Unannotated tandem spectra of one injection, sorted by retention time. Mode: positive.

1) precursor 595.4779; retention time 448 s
peak_list = {595.484: 999, 59.065: 240, 518.467: 49, 488.075: 47}

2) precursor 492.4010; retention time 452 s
peak_list = {102.129: 999, 475.296: 876, 419.239: 567, 363.171: 546, 492.403: 475, 251.048: 133, 307.108: 104, 307.120: 104, 269.150: 81, 60.082: 34, 325.214: 18, 149.025: 12}

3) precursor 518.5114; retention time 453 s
peak_list = {518.516: 999, 151.096: 577, 333.305: 182, 421.355: 104, 89.061: 81, 133.088: 78, 100.116: 47, 333.322: 46, 516.870: 29, 460.355: 27, 71.091: 16}

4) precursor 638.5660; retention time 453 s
peak_list = {621.311: 999, 88.113: 836, 509.189: 544, 369.351: 378, 565.243: 250, 453.114: 166, 370.354: 123, 597.264: 89, 335.173: 84, 383.371: 81, 621.619: 68, 578.442: 66, 311.291: 48, 509.147: 41, 603.526: 34, 263.168: 30, 578.466: 22, 509.214: 21, 175.147: 12}

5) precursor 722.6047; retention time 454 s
peak_list = {367.336: 999, 581.540: 732, 369.350: 725, 370.352: 357, 705.579: 340, 687.553: 254, 575.505: 221, 385.342: 179, 383.330: 173, 384.336: 143, 303.229: 142, 371.363: 129, 575.488: 128, 669.546: 113, 687.585: 99, 607.557: 89, 669.571: 87, 259.240: 84, 337.242: 78, 368.341: 77, 149.132: 69, 579.522: 67}

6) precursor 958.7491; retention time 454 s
peak_list = {369.351: 999, 568.474: 412, 551.448: 384, 183.102: 157, 898.635: 116, 923.692: 111, 575.506: 100, 391.280: 75, 905.681: 71, 941.711: 70, 927.614: 39, 923.754: 35, 577.511: 31, 368.167: 29, 955.674: 27, 941.679: 24, 784.576: 22, 649.448: 19, 165.094: 18, 887.661: 17, 649.469: 16, 625.441: 16}

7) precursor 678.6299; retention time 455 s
peak_list = {678.620: 999, 383.333: 559, 370.353: 132, 369.349: 104, 221.144: 83, 661.555: 71, 384.331: 64, 517.456: 63, 370.370: 54, 329.306: 50, 618.191: 46, 620.480: 35, 618.170: 35, 133.086: 32, 177.111: 31, 89.060: 31, 197.221: 29, 618.483: 23, 117.090: 20, 197.235: 20, 383.368: 18, 367.337: 18}

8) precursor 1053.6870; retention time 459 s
peak_list = {1053.696: 999, 219.173: 231, 1000.745: 93, 664.480: 76, 184.070: 75, 993.645: 72, 1036.659: 72, 1036.445: 63, 1018.612: 42, 724.390: 40, 211.137: 38, 808.506: 37, 1036.416: 32, 1018.731: 31, 924.547: 30, 799.668: 28, 830.281: 19, 762.422: 18, 752.509: 18, 663.469: 17, 163.111: 17, 724.410: 13}

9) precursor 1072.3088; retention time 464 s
peak_list = {1072.302: 999, 355.069: 131, 371.100: 125, 429.090: 125, 445.113: 97, 663.444: 84, 664.463: 75, 503.104: 62, 519.149: 49, 1037.261: 45, 814.693: 40, 341.011: 38, 281.051: 36, 832.667: 32, 552.333: 31, 1037.286: 30, 1010.599: 30, 1068.844: 24, 664.436: 24, 665.461: 22, 680.481: 19, 1037.328: 18}

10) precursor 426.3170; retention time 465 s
peak_list = {426.321: 999, 417.312: 234, 162.947: 115, 264.268: 93, 222.023: 51, 180.957: 31, 306.112: 27, 184.072: 26, 285.193: 19, 264.251: 19, 104.909: 16, 264.284: 12, 101.061: 11, 180.977: 10, 136.931: 9, 374.386: 7, 210.154: 6, 86.097: 5}

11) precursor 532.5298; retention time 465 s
peak_list = {532.528: 999, 515.409: 699, 151.097: 422, 143.016: 207, 329.214: 206, 333.304: 65, 89.061: 62, 319.283: 34, 133.089: 27, 115.022: 27, 161.027: 19, 55.021: 18, 301.221: 17, 347.324: 14, 261.152: 12, 515.495: 11, 71.086: 10, 319.296: 9, 515.453: 9}

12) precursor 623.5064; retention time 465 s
peak_list = {623.508: 999, 59.062: 526, 518.466: 290, 59.074: 98}

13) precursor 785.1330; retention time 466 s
peak_list = {184.073: 999, 643.593: 831, 726.532: 279}

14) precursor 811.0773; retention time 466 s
peak_list = {751.580: 999, 627.587: 379, 184.073: 361, 750.571: 166, 626.578: 139, 787.654: 54, 626.615: 43, 790.625: 39, 791.630: 33, 808.033: 31, 786.593: 27, 752.595: 27}

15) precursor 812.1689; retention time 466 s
peak_list = {184.074: 999, 812.168: 918, 809.653: 809, 810.647: 717, 788.673: 568, 787.662: 526, 628.601: 226, 776.577: 186, 752.600: 162, 753.555: 139, 652.602: 129, 750.548: 116, 629.541: 113, 751.584: 108, 185.077: 103, 752.563: 93, 782.620: 79, 653.618: 72, 777.593: 71, 626.611: 63, 627.579: 56, 604.599: 55}

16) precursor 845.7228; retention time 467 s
peak_list = {787.666: 999, 845.713: 205, 184.073: 178, 787.593: 57, 652.597: 43, 835.674: 33, 776.602: 31, 828.690: 26, 786.572: 25, 786.544: 19, 666.639: 19, 666.660: 17, 786.607: 12, 648.637: 11}

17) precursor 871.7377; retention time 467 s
peak_list = {813.685: 999, 184.074: 169, 871.739: 147, 811.658: 10}

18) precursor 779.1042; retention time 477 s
peak_list = {779.106: 999, 369.352: 173, 743.621: 108, 370.361: 76, 530.462: 65, 375.180: 55, 59.063: 36, 556.348: 36, 529.468: 35, 233.227: 35, 161.135: 24, 426.844: 23, 369.202: 22, 357.169: 21, 761.643: 21, 161.095: 19, 147.114: 18, 135.117: 18, 375.196: 15, 133.098: 13, 203.104: 11, 175.148: 10}

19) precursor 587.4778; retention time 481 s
peak_list = {587.476: 999, 369.352: 916, 552.503: 916, 314.279: 177, 313.273: 177, 147.116: 99, 219.134: 77, 215.179: 74, 507.429: 67, 570.443: 53, 569.482: 53, 552.537: 52, 219.208: 44, 213.164: 43, 370.337: 43, 367.339: 42, 259.237: 36, 229.192: 34, 370.371: 28, 369.380: 28, 149.130: 27, 59.064: 26}

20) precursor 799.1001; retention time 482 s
peak_list = {391.284: 999, 780.665: 619, 184.072: 510, 369.348: 509, 618.611: 367, 799.110: 339, 781.676: 206, 392.293: 183, 149.018: 124, 264.275: 120, 167.033: 107, 269.172: 91, 261.155: 60, 113.133: 39}

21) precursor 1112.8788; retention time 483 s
peak_list = {369.352: 999, 722.608: 616, 669.561: 401, 687.571: 311, 1112.890: 141, 301.216: 63, 587.488: 54, 319.228: 47, 1095.602: 30, 367.337: 24, 547.460: 19, 525.426: 19, 721.601: 17, 370.354: 16, 537.430: 13, 391.288: 13, 705.569: 13, 535.459: 13, 663.471: 11, 686.569: 11}

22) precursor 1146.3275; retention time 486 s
peak_list = {1146.320: 999, 371.101: 126, 355.070: 114, 429.089: 90, 445.118: 88, 1111.282: 85, 1086.635: 50, 503.106: 26, 341.018: 22, 519.135: 22, 1111.320: 21, 281.053: 21, 359.027: 12, 577.123: 11, 429.117: 9, 295.102: 9, 221.086: 9, 651.129: 8, 794.112: 8, 415.034: 8, 267.000: 8, 794.077: 7}

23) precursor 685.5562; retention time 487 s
peak_list = {430.088: 999, 685.555: 528, 369.350: 498, 429.089: 495, 342.018: 452, 341.018: 432, 356.071: 357, 355.070: 284, 221.084: 148, 317.211: 141, 281.051: 89, 360.030: 84, 359.029: 80, 222.085: 72, 282.053: 69, 267.001: 68, 207.032: 67, 400.986: 64, 401.985: 63, 225.045: 49, 490.056: 48, 268.001: 45}

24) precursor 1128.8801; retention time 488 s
peak_list = {738.599: 999, 369.351: 532, 703.563: 59, 335.220: 45, 721.574: 33, 685.553: 27, 353.233: 24, 317.211: 22, 384.372: 21, 720.573: 18, 370.363: 18, 738.480: 14}

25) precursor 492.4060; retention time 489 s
peak_list = {102.128: 999, 492.403: 380, 475.294: 339, 363.174: 272, 307.109: 76, 419.234: 70, 397.081: 57, 107.048: 56, 149.059: 35, 88.111: 35, 419.329: 34, 308.274: 29, 457.188: 26, 251.047: 26, 401.038: 25, 251.060: 20, 475.432: 18, 60.084: 15, 307.097: 14, 411.086: 12}

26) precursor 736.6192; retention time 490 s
peak_list = {369.351: 999, 383.366: 963, 719.558: 254, 701.580: 183, 683.576: 175, 351.218: 146, 333.206: 76, 577.515: 51, 315.196: 50, 301.215: 47, 161.132: 45, 601.500: 44, 603.532: 38, 243.210: 34, 551.442: 33, 147.116: 32, 381.354: 30, 135.115: 28, 319.226: 26, 539.448: 26, 257.228: 25, 175.147: 24}

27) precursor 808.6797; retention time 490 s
peak_list = {808.674: 999, 389.306: 250, 420.324: 117, 667.601: 103, 88.113: 81, 184.073: 52, 749.521: 41, 369.349: 41, 625.531: 28, 749.642: 25, 773.650: 23, 322.344: 20, 806.100: 20, 535.405: 16, 512.312: 16, 625.508: 15, 603.540: 14, 528.355: 13, 773.595: 13, 335.334: 13, 625.483: 12, 749.610: 11}

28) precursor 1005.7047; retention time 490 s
peak_list = {1005.710: 999, 932.617: 201, 311.199: 141, 876.547: 121, 219.175: 93, 255.138: 77, 952.741: 52, 820.481: 42, 988.681: 28, 820.507: 24, 367.258: 21, 423.330: 20, 764.421: 19, 988.741: 19, 876.592: 17, 988.767: 16, 199.075: 13, 602.317: 12, 764.447: 9, 952.795: 8, 282.277: 8, 727.572: 7}

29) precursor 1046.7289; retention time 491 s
peak_list = {1046.722: 999, 1011.745: 102, 499.413: 81, 780.622: 45, 59.061: 37, 668.569: 31, 516.451: 27, 419.362: 25, 59.068: 14, 956.683: 12, 401.199: 8}

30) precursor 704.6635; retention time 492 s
peak_list = {369.351: 999, 370.356: 265, 687.565: 158, 704.660: 127, 317.208: 73, 335.222: 67, 535.451: 64, 319.224: 59, 686.553: 51, 301.218: 50, 686.578: 47, 669.571: 46, 318.211: 46, 336.216: 36, 243.209: 36, 259.245: 35, 149.134: 30, 537.435: 27, 147.118: 27, 161.133: 24, 336.237: 23, 215.180: 22}

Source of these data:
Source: Rattus norvegicus
Treatment: caloric restriction 40%
Material: plasma
Time: 52 weeks of diet
Feeding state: Fast
Method: reversed phase LC-QTOF
Genotype: high capacity runner
Study: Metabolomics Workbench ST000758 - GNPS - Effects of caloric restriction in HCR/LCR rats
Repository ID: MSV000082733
